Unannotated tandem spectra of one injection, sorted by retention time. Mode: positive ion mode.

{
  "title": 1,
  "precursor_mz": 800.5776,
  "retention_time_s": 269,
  "mz": [184.0728, 613.4770, 737.4691, 756.5480, 778.5345, 782.5653, 796.5438, 800.5746],
  "intensity": [233, 119, 135, 28, 102, 999, 463, 403]
}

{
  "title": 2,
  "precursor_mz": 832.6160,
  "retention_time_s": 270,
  "mz": [184.0728, 635.4614, 718.4980, 756.5540, 759.4547, 774.5600, 782.5657, 800.5762, 818.5187, 818.5871],
  "intensity": [143, 16, 15, 59, 25, 37, 58, 176, 38, 999]
}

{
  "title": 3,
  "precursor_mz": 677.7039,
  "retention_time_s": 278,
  "mz": [184.0730, 304.3079, 321.3154, 322.3187, 323.3212, 338.3422, 339.3452, 340.3487, 621.3071, 673.5268],
  "intensity": [197, 30, 31, 63, 32, 323, 659, 392, 26, 999]
}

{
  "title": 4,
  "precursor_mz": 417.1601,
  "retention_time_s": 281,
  "mz": [57.0716, 57.0804, 115.0585, 147.1162, 151.1498, 184.0726, 229.0032, 305.0325, 383.3318, 383.3936],
  "intensity": [127, 163, 138, 330, 106, 219, 146, 150, 999, 105]
}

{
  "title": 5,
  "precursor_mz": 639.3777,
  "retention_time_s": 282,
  "mz": [335.1775, 336.1806, 453.1218, 454.1252, 509.1839, 510.1873, 565.2466, 566.2500, 621.3084, 622.3103],
  "intensity": [48, 55, 63, 68, 192, 323, 74, 334, 155, 999]
}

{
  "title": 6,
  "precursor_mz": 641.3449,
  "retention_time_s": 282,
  "mz": [223.0518, 279.1142, 453.1202, 454.1254, 509.1830, 510.1869, 566.2495, 622.3113, 624.3173, 641.3417],
  "intensity": [135, 101, 133, 244, 251, 744, 309, 999, 539, 107]
}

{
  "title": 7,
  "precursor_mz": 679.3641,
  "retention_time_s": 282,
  "mz": [59.0636, 622.3120, 624.3170, 643.2903, 644.2950, 679.3624],
  "intensity": [132, 7, 11, 374, 641, 999]
}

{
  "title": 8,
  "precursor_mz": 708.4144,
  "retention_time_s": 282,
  "mz": [88.1141, 643.2899, 644.2937, 679.3615, 708.4135],
  "intensity": [166, 76, 114, 295, 999]
}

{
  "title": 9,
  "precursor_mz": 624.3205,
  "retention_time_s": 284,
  "mz": [224.0554, 303.3040, 321.3138, 338.3411, 455.1281, 511.1874, 512.1921, 567.2450, 568.2564, 624.3154],
  "intensity": [14, 79, 141, 999, 18, 44, 74, 22, 49, 403]
}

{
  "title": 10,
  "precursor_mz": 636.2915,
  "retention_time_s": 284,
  "mz": [303.3029, 321.3134, 338.3409, 455.1283, 511.1873, 512.1920, 567.2479, 568.2562, 623.3264, 624.3173],
  "intensity": [47, 92, 670, 60, 108, 150, 44, 136, 43, 999]
}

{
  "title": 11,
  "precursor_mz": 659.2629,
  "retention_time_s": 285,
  "mz": [303.3061, 321.3133, 338.3401, 456.1315, 511.1877, 512.1898, 568.2514, 621.3045, 624.3170, 659.2629],
  "intensity": [35, 60, 402, 30, 59, 104, 84, 29, 608, 999]
}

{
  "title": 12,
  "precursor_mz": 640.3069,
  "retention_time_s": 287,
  "mz": [454.1260, 455.1289, 509.1841, 510.1886, 511.1914, 566.2507, 567.2540, 621.3107, 622.3130, 623.3145],
  "intensity": [35, 40, 49, 122, 218, 54, 209, 32, 81, 999]
}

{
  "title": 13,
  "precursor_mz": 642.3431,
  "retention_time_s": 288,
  "mz": [223.0516, 454.1244, 455.1282, 510.1880, 511.1910, 566.2501, 567.2526, 623.3153, 625.3204, 642.3475],
  "intensity": [55, 100, 118, 213, 417, 65, 210, 999, 386, 65]
}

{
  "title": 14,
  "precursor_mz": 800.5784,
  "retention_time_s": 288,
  "mz": [184.0731, 185.0757, 625.3193, 780.0516, 782.5650, 800.5754],
  "intensity": [278, 12, 13, 15, 999, 724]
}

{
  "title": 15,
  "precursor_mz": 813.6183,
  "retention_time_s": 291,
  "mz": [184.0729, 185.0757, 335.1759, 433.1531, 453.1205, 509.1842, 565.2470, 621.3088, 666.3656, 795.5707],
  "intensity": [199, 24, 18, 37, 36, 127, 78, 999, 783, 319]
}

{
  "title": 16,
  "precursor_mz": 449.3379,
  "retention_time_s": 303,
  "mz": [59.0622, 149.0225, 167.0350, 209.0786, 279.1587, 301.1411, 352.3512, 391.2811, 413.2649, 436.3416],
  "intensity": [815, 999, 200, 106, 207, 96, 77, 781, 933, 395]
}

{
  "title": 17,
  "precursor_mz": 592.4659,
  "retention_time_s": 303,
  "mz": [149.0232, 167.0339, 209.0827, 279.1586, 301.1430, 391.2826, 413.2648, 436.3424, 449.3353, 592.4706],
  "intensity": [727, 183, 116, 187, 95, 789, 999, 454, 240, 899]
}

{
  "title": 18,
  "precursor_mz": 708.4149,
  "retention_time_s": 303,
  "mz": [88.1125, 149.0218, 279.1596, 391.2835, 413.2639, 436.3418, 449.3381, 592.4655, 679.3597, 708.4117],
  "intensity": [153, 17, 28, 117, 147, 58, 21, 193, 999, 361]
}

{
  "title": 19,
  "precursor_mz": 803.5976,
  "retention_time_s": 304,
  "mz": [184.0725, 413.2637, 679.3611, 708.4139, 764.5543, 768.5817, 782.5653, 785.5844, 786.5900, 803.5900],
  "intensity": [609, 160, 528, 254, 527, 296, 773, 999, 581, 633]
}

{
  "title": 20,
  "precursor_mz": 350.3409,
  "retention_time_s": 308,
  "mz": [55.0578, 69.0759, 350.3412],
  "intensity": [112, 101, 999]
}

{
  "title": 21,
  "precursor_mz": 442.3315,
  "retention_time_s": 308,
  "mz": [57.0714, 149.0958, 257.1167, 313.1786, 350.1965, 350.3138, 350.3382, 369.2453, 425.3004, 442.3305],
  "intensity": [157, 127, 198, 347, 132, 105, 999, 520, 712, 246]
}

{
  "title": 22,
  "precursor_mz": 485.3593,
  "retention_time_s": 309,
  "mz": [174.1494, 313.1788, 325.3076, 350.3410, 369.2415, 425.3021, 442.3106, 445.3658, 458.4185, 485.3596],
  "intensity": [96, 37, 165, 50, 42, 93, 24, 118, 999, 460]
}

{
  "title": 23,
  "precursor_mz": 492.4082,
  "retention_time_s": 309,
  "mz": [102.1298, 325.3089, 350.3408, 363.1707, 425.3040, 445.3688, 458.4187, 475.2979, 485.3585, 492.4041],
  "intensity": [88, 156, 73, 41, 80, 81, 868, 50, 999, 60]
}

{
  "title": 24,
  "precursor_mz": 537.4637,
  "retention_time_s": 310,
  "mz": [59.0624, 131.0863, 137.0946, 163.0764, 177.0899, 191.1428, 403.3874, 411.3539, 429.3702, 461.3963],
  "intensity": [443, 121, 117, 64, 246, 119, 76, 104, 495, 999]
}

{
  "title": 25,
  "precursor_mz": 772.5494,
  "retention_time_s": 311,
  "mz": [184.0727, 514.4583, 638.4498, 675.5411, 697.5239, 698.5308, 772.5468],
  "intensity": [85, 257, 372, 56, 999, 11, 385]
}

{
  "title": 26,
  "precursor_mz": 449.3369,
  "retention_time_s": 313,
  "mz": [59.0626, 149.0224, 167.0336, 184.0739, 191.0737, 209.0803, 219.0512, 279.1590, 391.2840, 436.3443],
  "intensity": [868, 999, 165, 30, 94, 86, 32, 180, 719, 255]
}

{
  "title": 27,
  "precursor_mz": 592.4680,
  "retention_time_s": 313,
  "mz": [149.0226, 167.0316, 191.0687, 209.0823, 279.1590, 391.2811, 391.3270, 436.3353, 449.3293, 592.4649],
  "intensity": [999, 188, 132, 122, 318, 723, 78, 275, 150, 939]
}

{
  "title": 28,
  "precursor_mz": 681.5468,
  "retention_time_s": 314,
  "mz": [149.0233, 167.0331, 184.0766, 209.0816, 279.0936, 279.1581, 391.2820, 436.3401, 449.3282, 592.4669],
  "intensity": [500, 190, 117, 124, 128, 154, 752, 292, 88, 999]
}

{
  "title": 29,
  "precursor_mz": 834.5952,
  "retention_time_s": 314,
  "mz": [184.0722, 492.4769, 649.5195, 773.5103, 775.5029, 808.5825, 816.5831, 826.5874, 832.5780, 834.5905],
  "intensity": [148, 78, 50, 97, 48, 999, 182, 686, 419, 716]
}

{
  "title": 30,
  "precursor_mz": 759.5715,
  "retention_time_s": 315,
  "mz": [124.9986, 184.0728, 185.0785, 352.1892, 352.3568, 474.4582, 638.4468, 699.5328, 701.5573, 759.5665],
  "intensity": [35, 999, 41, 22, 380, 13, 20, 42, 938, 371]
}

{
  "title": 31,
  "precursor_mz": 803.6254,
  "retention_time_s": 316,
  "mz": [184.0733, 185.0757, 413.2665, 784.5842, 785.5864],
  "intensity": [268, 22, 11, 443, 999]
}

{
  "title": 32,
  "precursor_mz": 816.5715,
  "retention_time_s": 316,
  "mz": [184.0730, 185.0759, 756.5545, 784.5806, 785.5876, 798.5906, 802.5941, 803.5969, 816.5744],
  "intensity": [258, 27, 50, 134, 999, 28, 42, 386, 371]
}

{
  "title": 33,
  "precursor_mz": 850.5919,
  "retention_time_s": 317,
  "mz": [184.0730, 219.1741, 564.3425, 632.3324, 688.3947, 782.5069, 791.5134, 817.5491, 832.5847, 850.5928],
  "intensity": [164, 130, 159, 77, 46, 80, 74, 267, 597, 999]
}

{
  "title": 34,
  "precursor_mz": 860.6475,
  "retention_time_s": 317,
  "mz": [184.0729, 518.4927, 667.5231, 784.5826, 791.5149, 802.5934, 817.5509, 832.5830, 842.5977, 850.5921],
  "intensity": [179, 77, 63, 317, 98, 257, 88, 711, 80, 999]
}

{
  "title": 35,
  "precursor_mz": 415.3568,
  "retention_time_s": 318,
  "mz": [119.0875, 125.0026, 135.0823, 145.1011, 149.0962, 151.0745, 177.0892, 191.1049, 205.1199, 415.3538],
  "intensity": [264, 69, 281, 50, 51, 794, 450, 243, 366, 999]
}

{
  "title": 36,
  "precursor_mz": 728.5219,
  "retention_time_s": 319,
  "mz": [184.0722, 415.2669, 415.3545, 540.4730, 664.4662, 723.5375, 728.5186],
  "intensity": [214, 12, 23, 207, 248, 999, 578]
}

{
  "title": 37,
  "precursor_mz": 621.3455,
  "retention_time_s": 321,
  "mz": [189.0183, 301.1410, 337.1911, 340.3586, 366.3758, 383.3283, 413.2651, 415.1837, 478.3900, 621.3455],
  "intensity": [46, 74, 41, 585, 136, 228, 899, 57, 49, 999]
}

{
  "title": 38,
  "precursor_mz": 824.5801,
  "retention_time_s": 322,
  "mz": [184.0734, 641.5096, 675.5406, 697.5231, 758.5649, 765.5018, 792.5861, 806.5681, 810.5958, 824.5762],
  "intensity": [118, 34, 45, 57, 36, 60, 107, 210, 138, 999]
}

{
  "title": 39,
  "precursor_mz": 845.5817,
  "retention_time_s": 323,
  "mz": [184.0729, 641.5106, 675.5443, 765.4954, 792.5894, 806.5654, 810.5994, 824.5754, 842.5853, 845.5751],
  "intensity": [160, 79, 26, 117, 48, 307, 74, 999, 657, 160]
}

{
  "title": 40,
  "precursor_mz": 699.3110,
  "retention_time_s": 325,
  "mz": [119.0854, 120.0881, 184.0728, 516.4676, 640.4590, 653.4388, 654.4427, 687.4601, 687.5420, 697.5247],
  "intensity": [549, 153, 497, 104, 148, 77, 999, 85, 914, 104]
}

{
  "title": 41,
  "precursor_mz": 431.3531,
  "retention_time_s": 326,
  "mz": [151.0740, 165.0902, 167.0694, 193.0846, 203.1052, 207.1003, 349.3448, 366.3719, 429.3722, 431.3517],
  "intensity": [62, 73, 214, 25, 22, 35, 36, 200, 206, 999]
}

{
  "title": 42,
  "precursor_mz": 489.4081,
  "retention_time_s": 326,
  "mz": [59.0624, 149.0215, 165.0913, 167.0694, 207.1022, 366.3723, 429.3708, 431.3527, 447.3449, 489.4037],
  "intensity": [361, 58, 53, 138, 36, 155, 240, 999, 49, 344]
}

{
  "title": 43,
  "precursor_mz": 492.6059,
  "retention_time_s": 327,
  "mz": [102.1291, 149.0228, 167.0702, 363.1760, 366.3714, 429.3707, 431.3511, 447.3490, 475.2968, 489.4046],
  "intensity": [35, 45, 98, 32, 156, 295, 999, 104, 50, 437]
}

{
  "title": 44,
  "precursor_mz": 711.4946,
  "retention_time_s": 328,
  "mz": [59.0624, 125.0001, 184.0733, 683.5471, 701.5581, 711.4905],
  "intensity": [26, 16, 703, 26, 999, 256]
}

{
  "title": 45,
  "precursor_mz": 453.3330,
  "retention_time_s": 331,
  "mz": [156.1401, 187.0370, 352.3557, 453.3311],
  "intensity": [20, 469, 999, 820]
}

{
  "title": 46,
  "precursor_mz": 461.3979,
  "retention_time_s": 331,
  "mz": [131.0850, 151.0737, 177.0900, 187.0363, 352.3563, 429.3756, 435.3800, 453.3311, 453.3984, 461.3972],
  "intensity": [47, 19, 39, 475, 965, 64, 21, 999, 65, 22]
}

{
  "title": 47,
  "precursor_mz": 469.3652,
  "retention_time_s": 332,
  "mz": [177.0932, 187.0358, 352.3562, 401.3435, 429.3700, 435.3782, 453.3322, 453.3943, 461.3952, 469.3635],
  "intensity": [6, 68, 170, 8, 12, 5, 192, 6, 37, 999]
}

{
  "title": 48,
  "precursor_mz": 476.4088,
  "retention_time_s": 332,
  "mz": [167.0695, 187.0356, 352.3568, 429.3737, 431.3491, 453.3318, 453.3863, 461.3929, 469.3623, 476.4031],
  "intensity": [35, 36, 108, 12, 294, 130, 16, 19, 999, 23]
}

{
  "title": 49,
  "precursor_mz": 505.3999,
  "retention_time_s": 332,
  "mz": [59.0624, 167.0690, 187.0358, 352.3557, 429.3682, 431.3507, 453.3324, 461.3958, 469.3276, 469.3643],
  "intensity": [68, 69, 28, 117, 28, 438, 136, 47, 131, 999]
}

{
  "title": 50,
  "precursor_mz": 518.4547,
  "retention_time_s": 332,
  "mz": [88.1142, 167.0706, 352.3582, 385.3473, 431.3511, 453.3308, 469.3639, 505.3876, 505.4403, 518.4600],
  "intensity": [44, 44, 68, 18, 325, 145, 999, 18, 27, 32]
}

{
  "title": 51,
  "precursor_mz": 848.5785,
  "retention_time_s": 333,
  "mz": [184.0735, 665.5074, 789.5006, 792.5862, 804.5468, 808.5806, 810.5939, 826.5918, 830.5887, 848.5750],
  "intensity": [235, 78, 154, 19, 28, 999, 32, 563, 16, 985]
}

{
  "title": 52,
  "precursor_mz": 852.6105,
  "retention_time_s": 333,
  "mz": [184.0730, 665.5084, 789.4991, 793.5236, 808.5819, 826.5913, 830.5888, 834.5986, 848.5740, 852.6068],
  "intensity": [206, 164, 269, 19, 442, 271, 16, 712, 999, 964]
}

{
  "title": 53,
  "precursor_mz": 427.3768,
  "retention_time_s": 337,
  "mz": [121.1003, 128.0768, 145.0992, 203.1277, 349.3479, 357.0211, 366.3762, 383.3313],
  "intensity": [88, 30, 32, 38, 150, 50, 973, 999]
}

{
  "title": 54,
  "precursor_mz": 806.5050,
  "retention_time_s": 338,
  "mz": [184.0732, 185.0759, 370.1730, 588.3386, 690.5601, 701.5577, 704.5226, 721.5832, 747.4927, 806.5134],
  "intensity": [180, 11, 16, 12, 20, 136, 98, 501, 14, 999]
}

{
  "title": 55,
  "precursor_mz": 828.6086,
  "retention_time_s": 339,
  "mz": [184.0737, 721.5816, 806.5112, 810.5972, 828.6072],
  "intensity": [179, 28, 176, 999, 778]
}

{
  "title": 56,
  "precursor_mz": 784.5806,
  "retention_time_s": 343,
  "mz": [184.0739, 219.1744, 625.5189, 719.5675, 742.5389, 766.5596, 780.5533, 784.5826],
  "intensity": [270, 24, 13, 57, 34, 52, 999, 136]
}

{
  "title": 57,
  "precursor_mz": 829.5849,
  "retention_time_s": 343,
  "mz": [184.0740, 185.0768, 219.1745, 780.5508, 808.5831, 811.6022, 826.5933, 829.5861],
  "intensity": [139, 6, 15, 9, 366, 240, 189, 999]
}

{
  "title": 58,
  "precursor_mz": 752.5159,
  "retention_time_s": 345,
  "mz": [146.9817, 184.0737, 547.4722, 569.4520, 693.4455, 730.5367, 752.5196],
  "intensity": [15, 109, 25, 99, 121, 437, 999]
}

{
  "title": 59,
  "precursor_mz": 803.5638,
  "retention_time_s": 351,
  "mz": [184.0732, 219.1742, 220.1773, 666.4814, 689.5547, 704.5749, 715.5713, 725.5529, 727.5693, 803.5526],
  "intensity": [139, 187, 149, 67, 48, 164, 89, 255, 343, 999]
}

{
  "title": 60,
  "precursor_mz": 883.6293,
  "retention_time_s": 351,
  "mz": [264.2682, 282.2787, 490.4979, 502.4973, 520.5079, 538.5201, 682.5608, 806.5644, 844.6094, 862.6219],
  "intensity": [295, 31, 25, 142, 876, 98, 51, 39, 999, 773]
}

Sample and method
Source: Homo sapiens
Study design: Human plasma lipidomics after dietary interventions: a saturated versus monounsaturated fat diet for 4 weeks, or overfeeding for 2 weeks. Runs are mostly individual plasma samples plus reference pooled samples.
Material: plasma
Data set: Metabolomics Workbench ST000668 - GNPS - Diet manipulation on the lipidome
